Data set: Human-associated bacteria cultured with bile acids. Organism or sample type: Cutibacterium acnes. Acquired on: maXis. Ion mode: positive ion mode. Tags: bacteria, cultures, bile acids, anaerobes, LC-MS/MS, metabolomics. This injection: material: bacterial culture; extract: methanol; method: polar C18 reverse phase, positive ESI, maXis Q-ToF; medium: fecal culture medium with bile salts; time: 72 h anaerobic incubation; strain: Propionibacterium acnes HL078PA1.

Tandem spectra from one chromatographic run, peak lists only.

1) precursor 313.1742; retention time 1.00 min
84.045   0.57
84.082   0.55
86.059   0.45
86.097   0.39
102.053   0.41
116.070   0.57
127.087   0.83
129.068   0.49
136.074   0.49
141.099   0.53
155.081   0.37
169.100   0.43
175.116   1.00
183.148   0.45
193.093   0.37
249.146   0.49
255.143   0.56
295.140   0.37

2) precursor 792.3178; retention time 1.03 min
115.040   0.11
168.060   0.07
200.130   0.09
210.115   0.08
211.059   0.15
218.140   0.12
229.068   0.10
246.136   1.00
247.137   0.09
265.091   0.10
332.176   0.08
360.165   0.06
378.173   0.18
408.655   0.06
434.924   0.07
510.230   0.07
554.616   0.06
644.898   0.07

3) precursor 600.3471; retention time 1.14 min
86.061   0.07
112.051   0.08
112.086   0.14
129.102   0.12
143.116   0.12
166.085   0.07
170.084   0.08
171.118   0.07
187.109   0.23
255.111   0.08
268.124   0.07
270.113   0.07
274.137   0.09
310.194   0.11
327.216   0.11
361.163   0.07
414.238   0.12
600.347   1.00

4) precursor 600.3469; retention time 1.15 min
112.087   0.13
120.081   0.14
143.120   0.19
185.086   0.10
187.111   0.19
188.111   0.10
199.120   0.20
227.119   0.08
239.161   0.13
274.143   0.15
306.159   0.10
310.183   0.14
327.211   0.40
386.250   0.16
430.233   0.11
433.021   0.11
529.312   0.13
600.344   1.00

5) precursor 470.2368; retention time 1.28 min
112.049   0.81
147.076   0.95
152.055   0.75
153.062   0.51
155.079   0.79
187.113   0.50
214.130   0.48
226.122   0.47
238.114   0.64
311.168   0.62
315.162   0.66
361.684   0.83
362.193   0.54
397.203   0.56
397.691   0.51
427.248   0.61
439.245   0.53
455.238   1.00

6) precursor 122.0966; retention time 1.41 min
77.038   0.38
77.995   0.09
78.034   0.07
78.983   0.06
79.055   0.43
80.059   0.06
81.034   0.18
95.050   0.17
103.054   0.88
105.046   0.06
105.069   1.00
106.047   0.09
106.076   0.05

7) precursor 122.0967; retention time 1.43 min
77.039   0.63
79.053   0.70
80.059   0.08
81.032   0.04
81.940   0.05
91.055   0.07
92.059   0.02
93.056   0.04
95.047   0.14
96.056   0.06
98.943   0.04
103.054   0.57
104.054   0.02
105.045   0.17
105.070   1.00
106.073   0.12
107.051   0.05
107.075   0.04

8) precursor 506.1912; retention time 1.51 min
86.061   0.55
113.072   0.50
143.080   0.42
150.013   0.15
161.075   0.17
171.076   0.56
180.117   0.19
187.072   0.35
189.075   0.17
205.083   0.33
207.122   0.18
242.114   0.69
279.143   0.20
318.127   1.00
319.131   0.52
376.157   0.15
437.150   0.16
447.702   0.16

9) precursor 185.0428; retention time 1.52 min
81.056   0.17
82.054   0.09
88.933   0.14
89.939   0.16
96.082   0.09
97.968   1.00
100.933   0.09
103.051   0.09
105.072   0.11
110.084   0.15
113.965   0.22
118.940   0.23
118.965   0.10
131.974   0.14
140.953   0.09
140.978   0.09
141.960   0.08
162.889   0.14

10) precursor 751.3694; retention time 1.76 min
155.086   0.11
189.083   0.15
226.119   0.10
244.167   0.11
273.016   0.11
283.115   0.12
289.024   0.10
297.156   0.15
441.034   0.13
467.693   0.10
512.257   0.11
526.300   0.13
543.722   0.10
570.648   0.10
631.085   0.10
678.357   0.11
715.301   0.11
751.374   1.00

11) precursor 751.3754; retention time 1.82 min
127.085   0.09
142.113   0.06
221.138   0.08
244.166   0.27
301.190   0.20
380.184   0.06
391.148   0.06
399.161   0.07
404.103   0.06
423.231   0.08
469.188   0.06
470.265   0.08
494.277   0.07
495.802   0.06
522.570   0.06
580.028   0.06
712.170   0.06
751.371   1.00

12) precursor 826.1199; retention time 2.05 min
133.052   0.07
188.070   0.35
189.072   0.12
205.098   0.23
280.118   0.07
318.125   0.08
333.179   0.06
430.170   0.09
480.002   0.07
496.795   0.06
539.988   0.06
559.411   0.06
572.136   0.07
622.033   1.00
623.029   0.15
630.902   0.05
635.422   0.06
711.516   0.06

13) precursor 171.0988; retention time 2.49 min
87.052   0.05
106.065   0.11
115.052   0.40
127.998   0.07
147.056   0.11
161.017   0.12
169.076   1.00

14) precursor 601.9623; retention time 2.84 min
86.096   0.46
136.075   0.36
147.075   0.29
173.126   0.83
174.130   0.18
197.164   0.14
201.125   0.96
227.105   0.34
229.153   0.29
244.130   1.00
245.134   0.28
272.179   0.17
300.187   0.30
441.227   0.15
549.260   0.16
549.758   0.19
550.265   0.22
595.322   0.17

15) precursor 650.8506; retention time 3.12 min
136.074   0.05
155.081   0.04
173.129   0.10
183.148   0.06
201.124   0.27
213.086   0.10
230.114   1.00
231.117   0.12
245.129   0.05
252.134   0.05
300.191   0.27
301.193   0.05
337.223   0.21
365.219   0.21
399.202   0.05
594.325   0.14
595.328   0.05
609.338   0.12

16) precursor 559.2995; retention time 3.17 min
86.096   0.31
128.032   0.11
136.075   0.96
183.148   0.23
185.131   0.10
227.176   0.15
231.124   0.15
249.160   1.00
250.159   0.09
277.158   0.09
292.123   0.12
339.198   0.13
421.220   0.12
421.734   0.21
442.145   0.10
455.268   0.09
498.271   0.13
502.288   0.13

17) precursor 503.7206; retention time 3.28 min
86.095   0.10
130.065   0.13
290.117   0.13
339.201   0.17
376.151   0.18
385.157   0.19
388.141   0.10
424.251   0.11
431.182   0.16
433.119   0.10
447.177   1.00
447.681   0.65
448.178   0.21
449.682   0.16
475.252   0.14
481.219   0.12
487.209   0.11
503.725   0.49

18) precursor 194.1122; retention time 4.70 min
77.043   0.12
95.048   0.08
105.069   0.06
107.049   0.52
118.920   0.08
134.909   0.06
135.043   1.00
136.054   0.08
176.978   0.07

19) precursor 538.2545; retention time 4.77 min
177.057   0.07
184.067   0.09
198.976   0.07
245.076   0.05
283.014   0.07
310.907   0.05
342.903   0.05
400.866   0.06
401.957   0.05
412.255   0.06
443.185   0.05
491.248   0.06
502.234   0.19
520.239   0.25
521.233   0.11
522.230   0.05
523.881   0.06
538.247   1.00

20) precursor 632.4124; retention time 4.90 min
337.254   0.07
355.264   1.00
356.266   0.23
357.273   0.04
373.274   0.26
374.278   0.04
391.284   0.02
410.258   0.02
428.269   0.04
428.771   0.04
431.275   0.16
432.279   0.04
447.243   0.19
448.246   0.03
465.254   0.23
466.255   0.09
483.265   0.05
484.264   0.02

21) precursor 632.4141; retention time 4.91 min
147.119   0.03
159.121   0.03
245.154   0.03
319.241   0.03
337.264   0.03
355.264   1.00
356.268   0.20
373.275   0.19
374.274   0.05
431.276   0.31
432.273   0.07
447.241   0.17
448.247   0.04
449.281   0.03
465.254   0.29
466.254   0.11
483.265   0.05
605.890   0.05

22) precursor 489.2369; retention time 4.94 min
80.947   0.33
115.959   0.11
146.976   0.15
213.166   0.13
225.159   0.13
429.225   0.38
430.220   0.16
431.276   1.00
432.283   0.12
447.236   0.51
448.240   0.17
449.297   0.28
453.260   0.47
454.259   0.26
456.251   0.15
465.254   0.47
466.256   0.12
489.236   0.28

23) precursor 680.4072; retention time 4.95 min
355.264   1.00
356.264   0.08
373.276   0.13
374.265   0.06
406.491   0.06
420.279   0.05
428.268   0.06
430.268   0.07
447.231   0.07
456.735   0.07
457.749   0.05
465.251   0.13
471.271   0.05
545.211   0.05
614.405   0.08
660.272   0.05
660.883   0.05
665.275   0.05

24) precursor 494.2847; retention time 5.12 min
109.101   0.08
171.117   0.06
204.064   0.07
220.935   0.05
226.156   0.05
242.909   0.06
247.928   0.06
264.894   0.08
267.149   0.06
268.898   0.06
293.213   0.05
308.835   0.06
326.195   0.08
358.848   0.04
414.271   0.06
439.129   0.05
483.287   0.07
494.289   1.00

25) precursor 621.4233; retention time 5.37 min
84.082   0.18
103.004   0.14
204.974   0.17
291.935   0.21
331.952   0.14
336.948   0.14
393.973   0.28
413.972   0.26
415.965   0.17
435.980   0.16
455.988   0.14
457.988   0.23
475.992   0.15
477.987   0.29
540.011   1.00
540.987   0.15
558.011   0.30
621.421   0.44

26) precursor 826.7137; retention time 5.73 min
86.096   0.08
90.977   0.08
153.064   0.11
169.135   0.08
184.074   1.00
185.074   0.08
226.148   0.09
240.890   0.08
247.143   0.07
288.917   0.08
418.726   0.08
437.173   0.08
440.227   0.09
468.325   0.09
552.939   0.08
729.336   0.09
794.942   0.10
814.264   0.07

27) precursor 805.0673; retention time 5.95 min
357.280   0.02
415.282   1.00
416.285   0.22
417.289   0.02
433.292   0.18
434.296   0.04
608.417   0.01

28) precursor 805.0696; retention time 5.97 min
357.278   0.02
413.266   0.04
415.282   1.00
416.286   0.22
417.289   0.02
433.292   0.18
434.296   0.03
608.418   0.02
608.928   0.01

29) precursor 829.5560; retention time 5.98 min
184.073   0.34
185.074   0.02
323.707   0.02
340.274   0.02
357.256   0.02
415.278   0.08
435.242   0.03
437.192   0.26
437.264   1.00
438.197   0.05
438.269   0.23
439.266   0.04
449.258   0.02
450.262   0.01
451.257   0.02
455.276   0.03
757.725   0.01
829.548   0.04

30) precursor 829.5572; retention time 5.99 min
172.786   0.02
184.073   0.51
185.078   0.03
320.232   0.02
357.278   0.03
415.279   0.07
431.236   0.02
433.288   0.05
435.252   0.04
436.245   0.02
437.194   0.24
437.264   1.00
438.200   0.11
438.268   0.19
439.200   0.03
455.273   0.07
467.279   0.04
829.556   0.07

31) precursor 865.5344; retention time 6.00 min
80.947   0.12
189.122   0.03
263.227   0.05
337.260   0.06
356.223   0.04
432.244   0.03
437.266   0.33
438.274   0.12
443.233   0.04
455.267   0.04
473.239   1.00
473.362   0.04
474.242   0.26
475.240   0.36
476.236   0.05
568.225   0.03
684.791   0.04
738.936   0.03

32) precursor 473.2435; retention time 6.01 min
80.948   0.56
82.943   0.31
85.099   0.08
280.072   0.12
367.125   0.10
413.237   0.13
415.279   1.00
416.293   0.21
429.512   0.13
431.255   0.28
435.252   0.10
437.220   0.13
437.259   0.76
438.262   0.22
449.254   0.26
449.934   0.09
450.252   0.20
473.248   0.10

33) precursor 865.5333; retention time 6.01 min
80.947   0.12
82.944   0.08
115.083   0.04
226.158   0.04
338.128   0.03
363.136   0.04
415.285   0.04
437.260   0.29
438.275   0.09
456.275   0.03
473.240   1.00
474.240   0.41
475.233   0.31
476.247   0.07
596.172   0.03
598.218   0.04
601.191   0.04
657.218   0.05

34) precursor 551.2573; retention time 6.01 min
135.118   0.05
140.067   0.17
157.083   0.09
264.273   0.05
323.150   0.05
361.931   0.08
376.173   0.05
413.744   0.06
415.277   0.08
416.269   0.10
437.225   0.07
437.265   1.00
438.273   0.31
447.218   0.05
449.259   0.07
490.227   0.06
505.247   0.24
506.253   0.08

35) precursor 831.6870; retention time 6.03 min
86.096   0.06
184.073   1.00
185.079   0.03
216.112   0.02
415.283   0.03
435.192   0.03
437.195   0.02
437.266   0.57
438.198   0.03
438.270   0.13
440.266   0.02
455.281   0.04
505.260   0.02
513.819   0.02
518.295   0.02
632.493   0.02
649.630   0.02
829.551   0.05

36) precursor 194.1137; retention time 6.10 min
107.050   0.45
119.048   0.11
135.044   1.00
175.143   0.08
176.070   0.04

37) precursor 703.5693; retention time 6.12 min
86.096   0.07
125.000   0.13
158.962   0.06
184.073   1.00
185.075   0.10
200.934   0.06
211.144   0.06
220.977   0.07
310.934   0.06
362.920   0.06
368.880   0.10
412.954   0.06
448.861   0.07
478.244   0.07
520.228   0.07
551.159   0.06
559.211   0.07
671.472   0.10

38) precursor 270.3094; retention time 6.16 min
135.001   0.17
140.930   0.29
186.218   1.00
187.232   0.25
209.021   0.23
253.102   0.21
259.097   0.17

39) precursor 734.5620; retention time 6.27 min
98.985   0.04
138.052   0.05
164.009   0.04
184.073   1.00
185.079   0.13
200.951   0.11
209.120   0.06
216.924   0.05
226.951   0.13
240.989   0.04
278.906   0.06
286.992   0.06
315.964   0.04
396.269   0.07
480.907   0.05
530.994   0.05
553.180   0.05
732.549   0.05

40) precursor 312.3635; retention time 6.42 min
88.074   0.06
95.084   0.09
127.044   0.06
155.962   0.06
166.090   0.08
184.890   0.05
186.177   0.11
228.230   0.07
243.144   0.06
282.137   0.07
312.362   1.00

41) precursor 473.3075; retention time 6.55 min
84.080   0.08
85.063   0.11
128.949   0.08
200.952   0.25
225.887   0.07
226.878   0.08
227.202   0.17
231.099   0.10
251.086   0.09
368.222   0.07
411.242   0.10
415.305   0.08
416.315   0.08
470.414   0.06
471.315   0.08
471.353   0.07
471.392   0.11
473.310   1.00

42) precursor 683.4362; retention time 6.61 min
120.935   0.07
122.105   0.06
184.891   0.07
198.180   0.06
226.942   0.07
240.247   0.08
252.877   0.05
264.270   0.07
266.279   0.05
267.998   0.05
269.009   0.06
292.299   0.06
299.056   0.09
320.847   0.08
345.246   0.07
359.032   0.07
560.509   0.06
683.436   1.00

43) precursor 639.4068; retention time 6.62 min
117.090   0.07
158.962   0.07
184.077   0.08
226.952   0.13
264.261   0.06
295.858   0.06
301.136   0.06
302.210   0.07
315.269   0.06
319.976   0.06
331.227   0.06
378.920   0.06
436.847   0.08
437.268   0.12
505.257   0.10
574.519   0.11
637.627   0.06
639.411   1.00

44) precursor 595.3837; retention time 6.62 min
90.977   0.08
125.142   0.09
200.103   0.07
212.136   0.10
213.056   0.08
226.953   0.07
282.283   0.07
285.164   0.10
310.923   0.13
320.855   0.08
355.259   0.08
388.869   0.09
392.249   0.11
443.257   0.09
453.441   0.07
488.903   0.08
555.491   0.07
595.390   1.00

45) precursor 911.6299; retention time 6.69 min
86.098   0.11
158.962   0.13
198.218   0.14
264.273   0.27
265.247   0.12
430.920   0.13
446.817   0.13
578.651   0.16
582.921   0.11
630.616   0.36
745.427   0.12
757.574   0.11
794.597   0.29
840.662   0.25
853.670   0.32
854.655   0.14
855.685   0.13
911.626   1.00

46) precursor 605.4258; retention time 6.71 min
80.946   0.10
102.066   0.13
115.054   0.11
143.106   0.10
198.910   0.07
200.953   0.82
218.922   0.10
226.954   0.08
230.999   0.07
261.077   0.08
336.128   0.08
351.979   0.09
359.261   0.08
378.917   0.09
394.357   0.07
603.414   0.26
603.617   0.07
605.422   1.00

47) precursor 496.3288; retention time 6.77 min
83.059   0.09
90.976   0.59
158.961   0.55
184.894   0.15
226.950   0.94
230.263   0.09
272.216   0.10
314.828   0.10
346.794   0.09
396.351   0.14
405.320   0.08
411.221   0.09
423.271   0.10
438.277   0.08
451.314   0.11
493.129   0.08
493.231   0.11
496.327   1.00

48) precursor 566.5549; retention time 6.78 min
90.973   0.05
222.978   0.04
226.952   0.32
238.946   0.03
252.271   0.15
254.249   0.04
264.231   0.06
264.268   1.00
265.271   0.18
282.276   0.21
282.312   0.03
283.284   0.08
292.296   0.05
294.863   0.05
530.522   0.04
548.542   0.12
549.540   0.10
564.546   0.04

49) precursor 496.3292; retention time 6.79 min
83.060   0.09
90.974   0.24
124.998   0.11
127.115   0.10
158.962   0.31
158.987   0.11
225.076   0.09
226.951   1.00
236.994   0.09
277.287   0.08
291.902   0.08
313.143   0.07
359.247   0.10
373.160   0.07
416.982   0.07
458.380   0.07
494.298   0.07
496.330   0.86

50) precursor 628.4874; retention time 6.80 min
218.917   0.05
264.271   0.06
284.810   0.04
284.842   0.05
314.203   0.07
357.244   0.08
361.201   0.05
374.865   0.05
378.248   0.04
415.976   0.04
519.310   0.05
560.500   1.00
561.501   0.31
562.518   0.12
589.444   0.04
625.359   0.07
626.280   0.05
626.645   0.06

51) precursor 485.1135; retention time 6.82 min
171.029   0.07
184.888   0.08
191.140   0.07
195.099   0.07
218.201   0.08
225.058   0.06
226.042   0.06
227.043   0.07
252.260   0.06
263.120   0.06
268.991   0.06
273.261   0.09
417.291   0.08
419.187   0.06
438.262   0.11
483.168   0.06
483.301   0.08
485.116   1.00

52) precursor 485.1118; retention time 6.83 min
88.036   0.05
90.978   0.06
99.045   0.05
121.060   0.05
184.074   0.05
228.232   0.06
267.832   0.06
277.131   0.04
305.051   0.06
327.271   0.05
332.223   0.06
357.076   0.07
358.316   0.05
383.329   0.05
437.264   0.07
482.348   0.05
483.294   0.06
485.111   1.00

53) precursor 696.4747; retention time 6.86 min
105.068   0.04
149.110   0.03
184.074   0.04
200.955   0.04
218.920   0.06
226.951   0.09
251.085   0.04
285.816   0.04
291.139   0.04
352.898   0.04
357.140   0.04
492.977   0.03
516.477   0.03
560.500   1.00
561.501   0.40
562.508   0.05
693.433   0.03
694.628   0.23

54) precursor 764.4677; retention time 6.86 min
86.096   0.05
90.977   0.10
125.002   0.08
158.965   0.24
184.040   0.03
184.073   1.00
185.076   0.08
209.155   0.03
226.952   0.13
327.177   0.03
352.903   0.03
560.504   0.08
562.515   0.05
605.516   0.03
625.552   0.03
627.513   0.03
761.455   0.03
761.550   0.04

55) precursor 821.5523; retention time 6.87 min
125.002   0.07
184.073   1.00
185.077   0.08
216.925   0.05
218.913   0.04
264.269   0.10
282.275   0.09
284.925   0.04
620.601   0.06
638.608   0.10
639.611   0.08
640.592   0.06
642.585   0.09
764.589   0.14
765.611   0.08
766.577   0.06
767.572   0.05
821.555   0.38

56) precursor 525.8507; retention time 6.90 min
158.971   0.53
204.088   0.32
222.879   0.25
252.261   0.29
252.878   0.73
265.266   0.23
266.282   0.78
267.277   0.30
284.281   0.24
284.933   0.23
320.861   0.32
421.022   0.27
425.395   0.22
457.315   0.23
504.531   0.28
522.592   0.66
523.340   0.35
525.849   1.00

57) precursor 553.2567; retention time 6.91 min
90.977   0.05
120.088   0.03
149.024   0.04
149.093   0.03
184.887   0.03
216.919   0.04
252.269   0.05
264.270   0.10
282.970   0.03
286.995   0.03
298.346   0.03
299.357   0.05
419.191   0.05
438.286   0.03
550.391   0.03
550.630   0.77
551.629   0.28
553.255   1.00

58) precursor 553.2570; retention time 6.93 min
85.065   0.02
102.923   0.02
158.969   0.05
161.089   0.03
212.976   0.02
264.272   0.05
266.271   0.02
273.107   0.03
278.245   0.02
298.344   0.02
419.184   0.06
420.193   0.06
445.411   0.02
467.220   0.03
550.633   0.87
551.350   0.06
551.631   0.35
553.256   1.00

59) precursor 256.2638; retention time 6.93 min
83.088   0.15
87.083   0.07
100.074   0.06
102.091   0.07
116.104   0.05
130.124   0.07
144.084   0.06
151.152   0.09
159.127   0.06
186.182   0.06
241.182   0.05
256.266   1.00

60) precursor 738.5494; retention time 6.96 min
86.101   0.04
158.961   0.04
184.074   0.52
185.079   0.03
200.955   0.06
226.950   0.06
264.981   0.03
499.149   0.03
558.484   0.15
559.489   0.08
599.512   0.03
672.630   0.05
673.508   0.03
682.481   0.09
683.491   0.04
691.497   0.03
735.525   0.14
738.547   1.00
